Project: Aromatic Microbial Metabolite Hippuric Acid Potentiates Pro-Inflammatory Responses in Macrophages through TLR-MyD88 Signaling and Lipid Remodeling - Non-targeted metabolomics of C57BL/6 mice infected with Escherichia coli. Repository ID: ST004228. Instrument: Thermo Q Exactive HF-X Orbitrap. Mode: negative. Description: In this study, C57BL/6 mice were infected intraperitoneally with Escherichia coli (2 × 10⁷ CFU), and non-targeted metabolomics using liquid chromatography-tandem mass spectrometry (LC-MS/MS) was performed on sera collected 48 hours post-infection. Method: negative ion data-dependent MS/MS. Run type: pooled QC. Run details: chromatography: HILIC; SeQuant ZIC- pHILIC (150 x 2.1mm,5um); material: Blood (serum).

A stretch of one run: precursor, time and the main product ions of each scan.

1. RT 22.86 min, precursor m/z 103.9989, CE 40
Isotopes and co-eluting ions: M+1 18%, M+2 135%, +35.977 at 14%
Ion m/z = 51.0015 52.0545 54.9310 60.0089 64.9718 71.0473 74.0780 76.0481 88.0415 94.0289 96.9527 98.8794
Relative intensity = 89 82 100 92 96 83 85 98 78 96 85 84

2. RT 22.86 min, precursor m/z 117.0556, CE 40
Ion m/z = 99.9258
Relative intensity = 100

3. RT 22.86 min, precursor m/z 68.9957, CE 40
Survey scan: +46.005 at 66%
Ion m/z = 52.0743 68.9958
Relative intensity = 7 100

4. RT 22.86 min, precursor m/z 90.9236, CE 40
Ion m/z = 59.9672 74.9908 90.9236
Relative intensity = 7 100 14

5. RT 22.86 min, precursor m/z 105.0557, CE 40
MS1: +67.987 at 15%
Ion m/z = 53.2853 64.7940 89.2967 98.0673
Relative intensity = 80 99 90 100

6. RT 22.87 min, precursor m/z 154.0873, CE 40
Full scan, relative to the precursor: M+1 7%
Ion m/z = 61.9882 66.0096 85.0044 88.0003 127.0262 127.0760 154.0874
Relative intensity = 14 7 58 14 94 5 100

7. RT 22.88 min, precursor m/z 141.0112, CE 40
Ion m/z = 51.8062 76.7476 86.0701 87.4647 89.8286 93.5407 98.8026 141.0108
Relative intensity = 31 28 27 28 32 28 28 100

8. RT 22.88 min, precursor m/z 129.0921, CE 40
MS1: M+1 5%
Ion m/z = 64.5640 85.6123 96.0086 96.5322 101.3127 124.4307 129.0919
Relative intensity = 20 24 20 18 18 19 100

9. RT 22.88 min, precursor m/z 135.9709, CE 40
Ion m/z = 98.0040 109.9425 135.9711
Relative intensity = 20 22 100

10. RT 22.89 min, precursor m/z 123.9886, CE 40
Ion m/z = 50.8772 56.1499 61.6241 65.0170 84.6409 100.4638
Relative intensity = 61 100 72 73 77 78

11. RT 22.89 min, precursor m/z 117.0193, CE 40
Ion m/z = 99.9258
Relative intensity = 100

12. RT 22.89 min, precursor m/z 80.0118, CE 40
Ion m/z = 56.8125 61.9882
Relative intensity = 33 100

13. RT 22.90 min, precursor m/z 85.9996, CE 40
Ion m/z = 50.6865 50.8890 51.2617 85.9996
Relative intensity = 5 5 5 100

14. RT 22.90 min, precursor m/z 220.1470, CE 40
Ion m/z = 54.0213 55.0364 55.0390 55.0445 55.0472 148.0530 149.0718 169.1843 205.1235 220.1477
Relative intensity = 1 1 1 1 1 6 1 1 27 100

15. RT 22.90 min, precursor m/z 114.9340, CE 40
Ion m/z = 71.0502 97.9314 114.9340
Relative intensity = 3 31 100

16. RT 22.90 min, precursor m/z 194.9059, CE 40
Ion m/z = 107.0138 116.9281 117.9288 125.0244 135.0090 153.0192 160.8920 177.8953 178.9037 181.0018
Relative intensity = 7 4 8 5 32 9 4 80 11 100

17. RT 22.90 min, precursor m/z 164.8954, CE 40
Ion m/z = 74.9906 91.0222 93.0011 108.9904 121.0296 136.0531 147.8932 149.0095 150.0322 164.8955
Relative intensity = 9 5 3 3 31 4 6 89 4 100

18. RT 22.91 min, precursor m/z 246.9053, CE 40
Ion m/z = 191.9930 225.0456 246.9055
Relative intensity = 4 4 100

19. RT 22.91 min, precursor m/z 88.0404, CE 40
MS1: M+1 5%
Ion m/z = 63.2848 88.0401
Relative intensity = 51 100

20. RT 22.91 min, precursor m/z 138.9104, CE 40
Ion m/z = 96.1140 109.0249 115.9206 138.9105
Relative intensity = 10 22 100 55

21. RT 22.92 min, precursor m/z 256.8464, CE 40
Ion m/z = 83.0502 99.9255 116.9285 156.8943 166.0047 172.0434
Relative intensity = 6 5 100 9 6 5

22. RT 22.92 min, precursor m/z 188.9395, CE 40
Ion m/z = 54.8967 56.9956 59.9852 188.9396
Relative intensity = 9 72 11 100

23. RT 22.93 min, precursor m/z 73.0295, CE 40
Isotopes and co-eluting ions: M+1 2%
Ion m/z = 68.2463 73.0295
Relative intensity = 2 100

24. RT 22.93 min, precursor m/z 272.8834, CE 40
Ion m/z = 61.9883 116.9286 236.8606 254.8737 272.8837
Relative intensity = 12 100 4 3 36

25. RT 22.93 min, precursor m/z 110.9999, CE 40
Ion m/z = 65.9986 111.0001
Relative intensity = 37 100

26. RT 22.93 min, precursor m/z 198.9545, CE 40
Ion m/z = 61.9883 93.0349 106.9180 152.9117 180.9437 198.9548
Relative intensity = 28 59 47 24 16 100

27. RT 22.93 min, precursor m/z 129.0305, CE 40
Ion m/z = 55.4757
Relative intensity = 100

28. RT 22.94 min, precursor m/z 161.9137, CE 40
Ion m/z = 115.9207 161.9138
Relative intensity = 100 16

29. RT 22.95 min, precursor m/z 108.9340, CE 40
Ion m/z = 52.0043 56.0770 90.9238
Relative intensity = 22 21 100

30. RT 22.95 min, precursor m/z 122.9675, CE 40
Ion m/z = 55.5827 55.7602 57.6967 60.8502 78.9590 97.3880 101.0895 111.1539 111.7470
Relative intensity = 38 42 40 48 100 41 43 46 44
